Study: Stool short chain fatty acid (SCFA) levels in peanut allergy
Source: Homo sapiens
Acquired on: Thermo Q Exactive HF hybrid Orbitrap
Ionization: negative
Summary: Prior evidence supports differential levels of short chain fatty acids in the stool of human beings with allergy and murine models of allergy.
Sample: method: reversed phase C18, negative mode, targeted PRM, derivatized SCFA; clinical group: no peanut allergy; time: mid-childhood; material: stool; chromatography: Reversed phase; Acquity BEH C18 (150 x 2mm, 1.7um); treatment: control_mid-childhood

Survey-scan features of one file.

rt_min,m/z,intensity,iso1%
4.07,366.8702,2.7e4,-
4.07,198.8850,2.6e4,-
4.07,354.8292,2.5e4,-
4.07,163.9406,2.4e4,-
4.07,204.9367,2.3e4,-
4.07,387.8346,2.1e4,-
4.07,237.8880,2.1e4,-
4.07,150.9337,2.0e4,-
4.07,408.8485,2.0e4,-
4.07,439.8150,2.0e4,-
4.07,388.8010,1.9e4,-
4.07,281.9145,1.9e4,-
4.07,171.9463,1.9e4,-
4.07,453.8216,1.9e4,-
4.07,179.8918,1.8e4,-
4.07,306.8595,1.8e4,-
4.07,263.8896,1.8e4,-
4.07,198.9211,1.8e4,-
4.07,381.7874,1.7e4,-
4.07,325.8684,1.6e4,-
4.07,153.8678,1.6e4,-
4.07,233.9357,1.4e4,-
4.07,297.9250,1.3e4,-
4.07,385.8340,1.3e4,-
4.07,419.8557,1.2e4,-
4.07,229.9525,1.2e4,-
4.07,237.9246,1.2e4,-
4.07,383.8577,1.2e4,-
4.07,365.8152,1.2e4,-
4.07,201.9420,1.2e4,-
4.07,248.9221,1.1e4,-
4.07,354.8358,1.1e4,-
4.07,314.8513,1.1e4,-
4.07,228.9422,1.0e4,-
4.07,465.8248,1.0e4,-
4.08,264.9097,2.8e4,-
4.08,152.9246,2.5e4,-
4.08,252.8835,1.9e4,-
4.08,161.9129,1.9e4,-
4.08,186.8922,1.6e4,-
4.08,410.8431,1.6e4,-
4.08,211.9143,1.6e4,-
4.08,274.8593,1.6e4,-
4.08,172.9291,1.5e4,-
4.08,249.9423,1.5e4,-
4.08,195.9067,1.1e4,-
4.08,153.9325,1.1e4,-
4.08,389.8300,1.0e4,-
4.09,271.9248,2.7e4,-
4.09,199.9210,1.8e4,-
4.09,367.8156,1.4e4,-
4.09,319.8897,1.3e4,-
4.09,345.8944,1.2e4,-
4.09,425.8460,1.1e4,-
4.09,332.8972,1.1e4,-
4.09,420.8601,2.7e4,-
4.09,398.8871,2.4e4,-
4.09,300.9192,2.3e4,-
4.09,184.8969,1.7e4,-
4.09,353.8567,1.5e4,-
4.09,157.9305,1.2e4,-
4.09,160.9348,1.2e4,-
4.10,277.8770,2.4e4,-
4.10,423.8504,2.4e4,-
4.10,401.8826,1.7e4,-
4.10,281.0896,1.2e4,-
4.10,300.9096,1.1e4,-
4.10,313.8500,1.0e4,-
4.10,192.9706,8.4e3,-
4.10,279.9550,2.6e4,-
4.10,277.9068,2.1e4,-
4.10,421.8431,1.4e4,-
4.10,349.9020,1.2e4,-
4.10,236.9550,1.2e4,-
4.10,298.9433,1.1e4,-
4.10,305.9002,8.2e3,-
4.11,405.8765,2.0e4,-
4.11,325.9069,1.8e4,-
4.11,430.8632,1.7e4,-
4.11,484.8349,1.4e4,-
4.11,179.9022,1.4e4,-
4.11,213.8874,1.4e4,-
4.11,386.8630,1.3e4,-
4.11,327.9743,2.9e4,-
4.11,392.8704,2.5e4,-
4.11,255.9510,2.3e4,-
4.11,321.9429,2.2e4,-
4.11,235.9625,2.2e4,-
4.11,289.8907,2.2e4,-
4.11,261.9199,2.2e4,-
4.11,266.8731,1.6e4,-
4.11,326.8549,1.5e4,-
4.11,447.8276,1.4e4,-
4.11,184.8892,1.4e4,-
4.11,267.9090,1.4e4,-
4.11,154.9228,1.3e4,-
4.11,273.9188,2.7e4,-
4.11,213.8730,1.6e4,-
4.11,159.8593,1.5e4,-
4.11,325.8627,1.5e4,-
4.11,373.9056,1.5e4,-
4.11,249.9192,1.5e4,-
4.11,415.8671,1.3e4,-
4.11,366.8879,1.2e4,-
4.11,288.9150,9.7e3,-
4.11,374.8471,8.5e3,-
4.12,259.9096,3.0e4,-
4.12,283.9136,3.0e4,-
4.12,282.9499,2.5e4,-
4.12,299.9912,2.3e4,-
4.12,286.9126,1.7e4,-
4.12,321.9041,1.6e4,-
4.12,226.9275,1.5e4,-
4.12,435.8947,1.3e4,-
4.12,489.8303,1.3e4,-
4.12,223.9180,7.6e3,-
4.12,345.9021,2.9e4,-
4.12,157.8622,2.3e4,-
4.12,315.8641,1.6e4,-
4.13,286.9084,2.7e4,-
4.13,241.8921,2.2e4,-
4.13,190.8880,2.2e4,-
4.13,482.8123,1.6e4,-
4.13,166.9426,1.0e4,-
4.13,393.8944,9.3e3,-
4.13,466.8748,8.7e3,-
4.13,239.0149,8.4e3,-
4.13,307.8909,3.0e4,-
4.13,464.8790,1.9e4,-
4.13,255.8222,1.7e4,-
4.13,155.0454,1.0e4,-
4.13,186.8923,1.0e4,-
4.13,462.8793,8.7e3,-
4.13,322.8636,8.2e3,-
4.14,411.8941,2.2e4,-
4.14,282.9541,1.7e4,-
4.14,236.9122,1.0e4,-
4.14,334.8608,8.5e3,-
4.14,162.8384,8.4e3,-
4.14,492.8063,1.7e4,-
4.14,320.8714,1.4e4,-
4.14,295.8821,1.3e4,-
4.14,163.0393,1.0e4,-
4.14,295.9057,1.0e4,-
4.14,402.8993,1.0e4,-
4.14,226.9002,9.1e3,-
4.14,388.8590,7.9e3,-
4.15,343.8675,2.5e4,-
4.15,369.8612,2.1e4,-
4.15,247.9626,2.0e4,-
4.15,291.8654,1.9e4,-
4.15,355.8558,1.2e4,-
4.15,345.8647,1.1e4,-
4.15,380.8463,1.0e4,-
4.15,189.8885,9.4e3,-
4.15,327.8600,8.3e3,-
4.15,423.8434,7.3e3,-
4.15,292.9093,2.7e4,-
4.15,269.9064,2.0e4,-
4.15,287.9131,1.3e4,-
4.15,259.9196,1.2e4,-
4.15,263.9123,9.0e3,-
4.15,218.9702,8.6e3,-
4.15,187.9339,8.2e3,-
4.15,192.8900,8.0e3,-
4.15,437.8489,2.6e4,-
4.15,287.9061,2.1e4,-
4.15,365.8893,2.1e4,-
4.15,207.8774,1.8e4,-
4.15,327.8974,1.0e4,-
4.15,314.9244,9.3e3,-
4.15,247.8852,9.2e3,-
4.15,151.0393,9.2e3,-
4.16,443.8660,2.9e4,-
4.16,273.9236,1.9e4,-
4.16,257.8194,1.6e4,-
4.16,267.8872,1.6e4,-
4.16,363.8890,1.1e4,-
4.16,232.9980,1.1e4,-
4.16,254.8803,9.7e3,-
4.16,161.9250,8.8e3,-
4.16,433.8374,8.7e3,-
4.16,288.9368,8.6e3,-
4.16,437.8314,7.9e3,-
4.16,248.9221,7.9e3,-
4.16,197.0428,7.7e3,-
4.16,171.9405,7.7e3,-
4.16,339.8850,1.4e4,-
4.16,353.8571,1.1e4,-
4.16,406.8472,8.4e3,-
4.17,293.8852,2.9e4,-
4.17,339.9120,2.4e4,-
4.17,167.8360,1.2e4,-
4.17,226.9003,9.9e3,-
4.17,283.9296,1.3e4,-
4.17,219.8452,6.7e3,-
4.18,199.9393,1.1e4,-
4.18,164.0346,8.3e3,-
4.18,203.8441,9.9e3,-
4.19,267.8483,2.0e4,-
4.19,183.9127,1.6e4,-
4.19,417.9256,1.4e4,-
4.19,156.9150,1.1e4,-
4.19,281.8551,1.0e4,-
4.19,196.9466,1.0e4,-
4.19,326.8801,1.0e4,-
4.19,240.9030,7.4e3,-
4.19,223.9022,2.0e4,-
4.19,225.9155,1.8e4,-
4.19,222.8858,8.6e3,-
4.19,333.8990,7.8e3,-
4.19,341.9059,7.2e3,-
4.19,242.8874,7.1e3,-
4.19,399.9204,2.6e4,-
4.19,429.8602,1.5e4,-
4.19,211.9079,9.7e3,-
4.19,165.0186,7.4e3,-
4.19,182.9880,7.4e3,-
4.19,394.8423,7.0e3,-
4.20,403.8790,2.2e4,-
4.20,369.9060,2.2e4,-
4.20,151.0392,9.0e3,-
4.20,295.9056,8.7e3,-
4.20,222.9194,7.5e3,-
4.20,408.0820,1.5e4,-
4.20,359.8531,1.3e4,-
4.20,332.9224,1.2e4,-
4.20,178.9936,8.3e3,-
4.20,229.9524,7.6e3,-
4.20,336.8912,7.6e3,-
4.21,216.9665,1.2e4,-
4.21,228.9602,1.1e4,-
4.21,234.9342,1.1e4,-
4.21,319.8894,9.1e3,-
4.21,323.1114,1.8e4,-
4.21,365.8894,1.7e4,-
4.21,287.9130,9.3e3,-
4.21,387.8766,8.1e3,-
4.21,171.9404,7.6e3,-
4.21,305.8609,7.6e3,-
4.21,215.9047,6.3e3,-
4.22,235.8614,2.5e4,-
4.22,174.9979,1.5e4,-
4.22,166.0138,1.4e4,-
4.22,355.8939,1.2e4,-
4.22,358.8107,6.3e3,-
4.22,181.9371,1.7e4,-
4.22,413.8898,1.6e4,-
4.22,407.8728,1.3e4,-
4.22,303.9323,8.8e3,-
4.22,228.9940,6.6e3,-
4.23,495.8467,1.3e4,-
4.23,326.8800,8.8e3,-
4.23,174.9334,6.5e3,-
4.23,370.8871,1.6e4,-
4.23,396.8823,1.1e4,-
4.23,309.8945,7.5e3,-
4.24,319.1163,2.3e4,-
4.24,344.8223,6.1e3,-
4.24,328.8953,1.7e4,-
4.24,323.9007,1.3e4,-
4.24,292.8705,8.2e3,-
4.24,222.9615,7.2e3,-
4.24,438.8743,6.9e3,-
4.25,388.8917,1.6e4,-
4.26,153.9325,7.8e3,-
4.26,208.9734,7.2e3,-
4.26,182.9454,6.5e3,-
4.27,223.9021,2.0e4,-
4.27,353.8568,1.1e4,-
4.27,222.9061,9.8e3,-
4.27,222.8858,6.6e3,-
4.27,327.8600,6.6e3,-
4.27,231.8537,6.5e3,-
4.27,187.9339,8.7e3,-
4.27,185.0426,7.5e3,-
4.28,254.0784,2.8e4,-
4.28,174.9155,1.4e4,-
4.28,276.9223,1.1e4,-
4.28,185.0062,9.9e3,-
4.28,265.9280,8.9e3,-
4.28,172.8673,8.5e3,-
4.28,483.8548,7.8e3,-
4.28,246.1639,7.0e3,-
4.29,210.9368,9.9e3,-
4.29,218.9632,6.8e3,-
4.29,282.8801,7.4e3,-
4.30,292.9871,2.3e4,-
4.30,182.9210,1.5e4,-
4.30,319.8895,1.1e4,-
4.30,243.0110,7.8e3,-
4.30,191.1073,7.4e3,-
4.30,271.9021,7.0e3,-
4.30,254.9417,6.5e3,-
4.30,301.9346,2.4e4,-
4.30,235.9903,2.3e4,-
4.30,202.9606,1.2e4,-
4.30,222.9835,1.2e4,-
4.30,411.8554,1.1e4,-
4.30,226.9006,1.1e4,-
4.30,442.8947,1.0e4,-
4.30,228.9635,7.6e3,-
4.30,351.9172,6.9e3,-
4.30,215.9264,6.6e3,-
4.31,383.8519,9.3e3,-
4.31,171.9404,6.5e3,-
4.31,182.9211,2.1e4,-
4.31,229.8743,2.0e4,-
4.31,156.9150,9.7e3,-
4.31,154.9228,8.2e3,-
4.31,186.8875,7.7e3,-
4.31,195.0600,7.6e3,-
4.31,231.8713,7.4e3,-
4.32,181.0158,1.2e4,-
4.32,239.0149,1.0e4,-
4.32,223.9179,8.5e3,-
4.32,240.9247,7.5e3,-
4.32,201.9058,5.5e3,-
4.32,232.9445,2.3e4,-
4.32,377.8579,1.4e4,-
4.32,281.0894,1.0e4,-
4.32,237.9076,9.4e3,-
4.32,360.9748,8.0e3,-
4.32,185.0426,8.8e3,-
4.32,194.9326,7.6e3,-
4.32,334.8605,6.3e3,-
4.33,283.9472,1.7e4,-
4.33,363.8700,1.5e4,-
4.33,154.9274,1.0e4,-
4.33,362.9415,8.0e3,-
4.33,188.9487,7.9e3,-
4.33,305.8610,6.7e3,-
4.33,208.9734,6.5e3,-
4.33,226.8977,6.1e3,-
4.33,184.0246,5.9e3,-
4.33,303.9323,7.8e3,-
4.34,182.9211,2.5e4,-
4.34,396.8824,1.0e4,-
4.34,155.0705,7.6e3,-
4.34,218.9632,7.5e3,-
4.34,200.8805,7.0e3,-
4.34,365.9026,6.2e3,-
4.34,300.9322,6.0e3,-
4.34,277.9144,1.8e4,-
4.34,199.0020,1.1e4,-
4.34,242.8759,7.3e3,-
4.34,199.0972,5.9e3,-
4.35,343.8940,8.4e3,-
4.35,294.9152,7.0e3,-
4.35,271.9245,6.1e3,-
4.35,345.1320,7.1e3,-
4.36,302.8995,2.9e4,-
4.36,320.9040,1.8e4,-
4.36,353.8571,1.1e4,-
4.36,423.8436,8.1e3,-
4.36,171.9404,7.1e3,-
4.36,163.0393,6.5e3,-
4.36,190.9041,6.3e3,-
4.36,369.9221,1.4e4,-
4.36,332.9224,1.2e4,-
4.36,236.9122,1.0e4,-
4.36,231.8537,7.5e3,-
4.36,323.9386,7.5e3,-
4.36,319.8895,6.9e3,-
4.36,318.9525,5.7e3,-
4.37,210.9834,1.7e4,-
4.37,332.9325,8.8e3,-
4.37,447.8275,8.4e3,-
4.37,401.9260,8.0e3,-
4.37,222.9616,8.0e3,-
4.37,438.8745,6.7e3,-
4.37,240.9029,6.6e3,-
4.37,349.8429,5.5e3,-
4.37,199.8992,2.5e4,-
4.37,351.9012,1.3e4,-
4.37,166.0131,9.1e3,-
4.37,483.8547,7.2e3,-
4.37,393.8501,7.2e3,-
4.37,268.8687,5.7e3,-
4.37,389.8922,1.2e4,-
4.37,339.9121,9.2e3,-
4.37,287.9190,7.7e3,-
4.37,182.9454,6.5e3,-
4.37,216.9370,5.7e3,-
4.38,228.9940,8.0e3,-
4.38,179.9022,7.8e3,-
4.38,327.8600,7.8e3,-
4.38,242.8874,7.2e3,-
4.38,155.0342,6.0e3,-
4.38,305.9179,2.0e4,-
4.38,364.1568,9.3e3,-
4.38,183.9126,8.4e3,-
4.38,300.9323,8.2e3,-
4.38,169.0500,8.2e3,-
4.38,249.9050,7.0e3,-
4.39,154.9179,2.7e4,-
4.39,261.9144,8.9e3,-
4.39,170.8326,6.5e3,-
4.39,391.8886,6.5e3,-
4.39,190.9491,6.3e3,-
